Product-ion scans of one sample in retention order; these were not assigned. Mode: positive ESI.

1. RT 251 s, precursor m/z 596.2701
462.269(1000);337.255(455);463.272(306);126.027(154);319.245(141);338.258(125);227.147(124);208.068(120);480.279(79);464.270(78)

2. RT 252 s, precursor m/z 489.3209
233.168(1000);120.086(548);261.163(491);86.102(370);116.076(251);229.159(233);234.171(211);345.149(203);349.144(186);168.071(123)

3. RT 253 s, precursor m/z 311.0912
156.081(1000);156.016(386);108.050(358);92.055(201);245.107(102);154.065(102);155.073(81);218.026(81);173.062(67);157.084(63)

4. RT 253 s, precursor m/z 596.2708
462.269(1000);337.255(471);463.272(303);126.026(149);338.259(134);319.245(133);227.147(122);208.068(118);480.280(84);464.271(70)

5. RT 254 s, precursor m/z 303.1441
146.065(1000);257.132(265);229.138(195);180.106(161);148.081(152);255.115(110);227.121(106);241.102(96);124.080(95);119.090(93)

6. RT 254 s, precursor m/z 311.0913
156.081(1000);156.016(404);108.049(373);92.055(235);245.107(116);154.066(113);155.073(89);173.062(77);218.027(75);157.083(57)

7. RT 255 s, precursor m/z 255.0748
199.079(1000);227.075(470);137.027(463);181.069(371);237.057(236);153.075(210);171.088(143);157.069(123);91.060(109);152.066(109)

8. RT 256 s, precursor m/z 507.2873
382.261(1000);221.157(497);126.026(453);383.266(260);203.147(197);381.277(173);144.106(167);175.152(152);185.135(148);85.034(135)

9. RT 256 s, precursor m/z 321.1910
150.096(1000);108.086(821);136.081(783);168.106(751);151.079(631);178.091(414);148.081(397);196.100(338);126.096(302);166.091(297)

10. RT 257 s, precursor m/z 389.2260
317.197(1000);318.199(145);313.111(40);145.103(38);133.106(33);344.116(33);107.091(32);353.246(24);81.074(23);147.120(23)

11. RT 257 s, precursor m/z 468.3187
156.081(1000);110.076(458);180.106(247);344.173(118);466.292(116);157.086(112);345.180(73);422.303(67);159.119(50);111.079(47)

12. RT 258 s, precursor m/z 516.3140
126.027(1000);337.256(735);462.269(652);159.122(244);480.283(241);355.265(236);161.136(235);319.245(208);208.068(204);463.274(199)

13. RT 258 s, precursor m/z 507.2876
382.261(1000);126.027(440);221.157(317);435.259(285);383.265(245);144.107(243);185.137(185);203.145(152);381.276(145);175.152(143)

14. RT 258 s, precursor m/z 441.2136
177.059(1000);145.033(321);178.062(114);265.159(78);149.064(38);117.039(35);267.175(28);146.034(27);250.147(23);150.066(19)

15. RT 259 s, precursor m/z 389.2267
317.197(1000);331.211(238);130.070(138);318.195(119);161.063(114);147.122(111);285.116(110);105.077(104);159.120(98);145.107(95)

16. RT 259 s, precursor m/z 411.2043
177.059(1000);147.049(476);145.033(390);178.063(126);235.148(82);117.038(67);265.158(65);119.054(49);149.063(49);148.052(41)

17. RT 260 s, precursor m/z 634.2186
536.237(1000);537.241(287);554.247(110);538.236(100);345.149(96);555.250(40);518.231(24);539.236(22);267.176(21);323.092(21)

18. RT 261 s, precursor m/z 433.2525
361.222(1000);362.226(176);351.188(52);247.086(40);375.236(32);303.183(30);369.198(27);159.096(25);137.064(25);250.148(23)

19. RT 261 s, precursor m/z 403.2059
331.176(1000);332.179(166);273.170(114);345.192(78);116.076(41);107.089(34);120.087(33);313.106(30);333.185(30);175.116(29)

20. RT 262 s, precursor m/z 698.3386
450.171(1000);451.177(390);574.244(227);573.240(205);575.255(181);576.259(129);452.178(115);301.159(103);577.267(59);696.305(54)

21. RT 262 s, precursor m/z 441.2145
177.059(1000);145.033(339);178.062(122);265.158(91);117.038(44);149.064(43);146.036(27);248.132(22);266.161(13)

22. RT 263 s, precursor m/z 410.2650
123.049(1000);249.152(779);85.034(719);177.059(511);147.049(360);221.158(284);149.065(276);144.107(247);163.079(166);145.032(148)

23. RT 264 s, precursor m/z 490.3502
120.085(1000);85.034(457);116.075(345);184.077(287);186.116(264);293.213(260);86.102(257);144.108(240);345.144(240);275.202(227)

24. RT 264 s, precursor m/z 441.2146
177.059(1000);145.033(348);178.062(110);265.158(77);149.064(52);117.039(47);146.037(39);248.131(19);266.162(12)

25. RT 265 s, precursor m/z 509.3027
384.278(1000);126.027(448);259.194(317);385.280(260);85.034(223);330.176(192);297.210(172);383.294(158);144.107(130);348.187(124)

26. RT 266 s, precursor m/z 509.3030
384.278(1000);126.027(436);259.194(302);85.034(274);385.282(250);343.169(198);330.175(191);297.209(149);180.106(142);383.291(140)

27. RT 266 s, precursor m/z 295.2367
124.080(1000);285.163(988);211.127(433);110.066(420);125.087(383);164.074(362);136.080(321);225.143(308);126.096(281);270.139(278)

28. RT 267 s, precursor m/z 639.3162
345.147(1000);346.152(272);472.245(196);347.161(93);406.130(83);349.144(59);514.215(57);470.227(54);471.239(50);181.055(50)

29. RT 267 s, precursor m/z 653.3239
369.137(1000);351.125(930);345.148(714);167.074(650);215.074(629);267.173(430);337.109(409);319.100(313);403.185(207);352.129(205)

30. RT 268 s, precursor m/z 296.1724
124.080(1000);285.164(772);164.075(469);125.088(465);136.080(364);110.065(328);211.127(305);212.133(263);283.148(212);286.166(207)

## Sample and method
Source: Mus musculus
Acquired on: impact
Sample: time: day 0 post-infection; health: healthy; material: feces; method: LC-MS C18 positive ESI, maXis Impact; infection phase: pre; extract: 50% methanol; latitude and longitude as deposited: 32.84 N, 117.26 W; treatment: uninfected control
Keywords: Chagas, fecal, Trypanosoma cruzi
MassIVE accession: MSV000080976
